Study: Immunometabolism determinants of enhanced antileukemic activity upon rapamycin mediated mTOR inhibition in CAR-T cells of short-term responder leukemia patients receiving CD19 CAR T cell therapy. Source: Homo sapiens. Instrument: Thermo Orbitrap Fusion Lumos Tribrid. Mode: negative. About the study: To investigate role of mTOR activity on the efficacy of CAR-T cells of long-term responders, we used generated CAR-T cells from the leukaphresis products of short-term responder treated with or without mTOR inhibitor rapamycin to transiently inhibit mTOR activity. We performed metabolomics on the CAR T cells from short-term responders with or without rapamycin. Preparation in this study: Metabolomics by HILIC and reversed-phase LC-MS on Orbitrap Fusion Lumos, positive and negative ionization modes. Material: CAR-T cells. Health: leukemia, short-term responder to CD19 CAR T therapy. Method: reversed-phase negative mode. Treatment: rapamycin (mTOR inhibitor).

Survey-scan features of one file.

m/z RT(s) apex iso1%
549.017 833 6.0e5 -
533.024 833 4.5e5 -
573.037 833 3.5e5 -
583.021 833 2.5e5 -
641.023 833 2.0e5 -
454.995 834 4.9e5 -
489.017 834 5.9e5 -
487.002 834 5.3e5 -
547.001 834 4.2e5 -
291.160 834 4.0e5 -
649.031 834 2.7e5 -
621.038 834 2.5e5 -
259.119 834 1.8e5 -
565.031 835 3.6e5 -
465.055 835 3.1e5 -
557.062 835 2.2e5 -
486.983 835 2.0e5 -
681.037 835 1.6e5 -
514.995 836 4.0e5 -
603.008 836 3.0e5 -
538.995 836 3.3e5 -
450.983 836 3.0e5 -
315.254 836 2.8e5 -
635.015 836 2.3e5 -
438.983 836 2.3e5 -
584.998 836 2.0e5 -
502.995 837 4.6e5 -
525.036 837 4.3e5 -
482.989 837 3.7e5 -
593.044 837 3.5e5 -
631.041 837 2.8e5 -
655.040 837 1.9e5 -
236.979 837 1.7e5 -
579.007 837 3.3e5 -
553.030 837 3.3e5 -
749.579 837 2.1e5 -
571.021 838 3.6e5 -
593.024 838 3.2e5 -
494.989 838 3.1e5 -
530.989 838 2.4e5 -
585.037 838 2.4e5 -
331.929 838 3.7e5 -
623.034 838 2.3e5 -
559.001 839 3.3e5 -
333.926 839 3.3e5 -
569.004 839 2.3e5 -
671.034 839 2.3e5 -
402.983 839 2.0e5 -
581.023 840 5.3e5 -
325.239 840 4.3e5 -
573.018 840 3.2e5 -
589.011 840 2.9e5 -
591.008 840 2.6e5 -
639.028 840 2.3e5 -
591.027 841 3.6e5 -
605.024 841 2.8e5 -
518.989 841 2.8e5 -
540.992 841 2.6e5 -
277.144 841 3.1e5 -
711.027 841 2.4e5 -
625.030 841 2.1e5 -
130.993 841 1.8e5 -
190.928 842 7.3e5 -
146.939 842 4.0e5 -
583.020 842 3.2e5 -
271.228 842 5.2e5 -
567.007 842 4.7e5 -
605.004 842 2.6e5 -
283.191 843 3.8e5 -
571.001 843 3.2e5 -
583.001 843 3.2e5 -
587.034 843 2.9e5 -
557.043 843 2.3e5 -
526.995 843 3.4e5 -
550.995 843 3.1e5 -
426.983 843 2.7e5 -
206.988 843 2.2e5 -
508.985 843 2.0e5 -
188.998 843 1.8e5 -
597.056 844 2.7e5 -
715.038 844 2.3e5 -
757.047 844 1.9e5 -
595.001 844 1.9e5 -
285.207 845 6.8e5 -
568.265 845 4.2e5 -
557.005 845 3.8e5 -
551.014 845 3.7e5 -
572.998 845 2.7e5 -
631.020 845 2.7e5 -
562.995 845 2.5e5 -
647.052 845 2.4e5 -
635.014 845 2.1e5 -
613.030 845 3.3e5 -
665.042 845 3.3e5 -
611.014 845 2.9e5 -
504.992 845 2.8e5 -
584.997 845 2.8e5 -
641.024 845 2.6e5 -
192.989 845 2.3e5 -
585.037 845 2.1e5 -
667.022 845 1.9e5 -
218.988 845 1.8e5 -
476.278 846 3.0e5 -
299.223 846 3.0e5 -
414.983 846 2.4e5 -
591.008 846 2.4e5 -
581.044 846 3.7e5 -
331.020 846 1.9e5 -
579.065 846 1.8e5 -
675.046 847 2.5e5 -
388.986 847 1.9e5 -
118.927 848 3.7e5 -
599.014 848 3.4e5 -
560.998 848 2.5e5 -
645.036 848 2.0e5 -
530.989 848 2.0e5 -
651.027 849 3.3e5 -
595.040 849 2.7e5 -
609.037 849 2.7e5 -
673.030 849 2.2e5 -
621.038 849 2.1e5 -
690.326 849 2.5e5 -
605.043 849 1.9e5 -
472.985 849 1.8e5 -
697.047 850 3.0e5 -
631.041 850 2.4e5 -
639.028 850 2.3e5 -
711.028 850 2.2e5 -
383.280 850 4.9e5 -
242.987 850 4.8e5 -
683.033 850 3.0e5 -
269.212 850 2.6e5 -
663.025 850 2.5e5 -
176.998 850 1.9e5 -
342.983 851 1.8e5 -
297.153 852 6.5e5 -
516.992 852 2.5e5 -
528.992 852 2.5e5 -
609.017 852 2.3e5 -
707.052 852 2.1e5 -
285.169 853 2.9e5 -
679.021 853 2.7e5 -
569.004 853 2.4e5 -
617.004 853 1.8e5 -
391.197 853 1.8e5 -
236.979 853 1.7e5 -
288.941 854 7.0e5 -
290.938 854 3.0e5 -
605.024 854 2.9e5 -
623.034 854 2.6e5 -
669.017 854 2.6e5 -
725.042 854 2.4e5 -
603.047 854 1.7e5 -
733.029 854 1.7e5 -
627.028 855 2.6e5 -
484.986 855 2.2e5 -
541.050 855 1.7e5 -
223.028 855 4.2e5 -
621.017 855 2.3e5 -
455.034 855 1.9e5 -
631.020 856 2.3e5 -
218.988 856 2.0e5 -
747.046 857 1.9e5 -
552.274 857 4.4e5 -
260.916 857 1.8e5 -
852.573 858 3.4e5 -
647.015 858 3.2e5 -
355.285 858 3.1e5 -
307.019 858 2.3e5 -
649.032 858 2.2e5 -
342.983 858 1.6e5 -
118.927 859 3.2e5 -
391.020 859 2.0e5 -
725.043 860 2.1e5 -
282.981 860 1.4e5 -
749.578 861 2.3e5 -
424.987 861 1.8e5 -
502.294 861 5.6e5 -
257.003 861 2.0e5 -
297.244 862 5.8e5 -
371.280 862 3.9e5 -
711.027 863 2.2e5 -
495.046 863 1.7e5 -
748.569 864 3.9e5 -
531.046 864 1.6e5 -
588.331 865 4.8e5 -
715.038 865 2.5e5 -
637.011 865 2.2e5 -
800.545 865 1.7e5 -
475.040 865 1.6e5 -
173.926 866 3.6e5 -
118.927 866 3.6e5 -
353.270 866 3.5e5 -
317.161 866 2.1e5 -
565.030 866 2.0e5 -
605.025 866 2.0e5 -
331.020 866 2.0e5 -
389.023 866 1.9e5 -
243.160 866 1.9e5 -
613.030 866 1.8e5 -
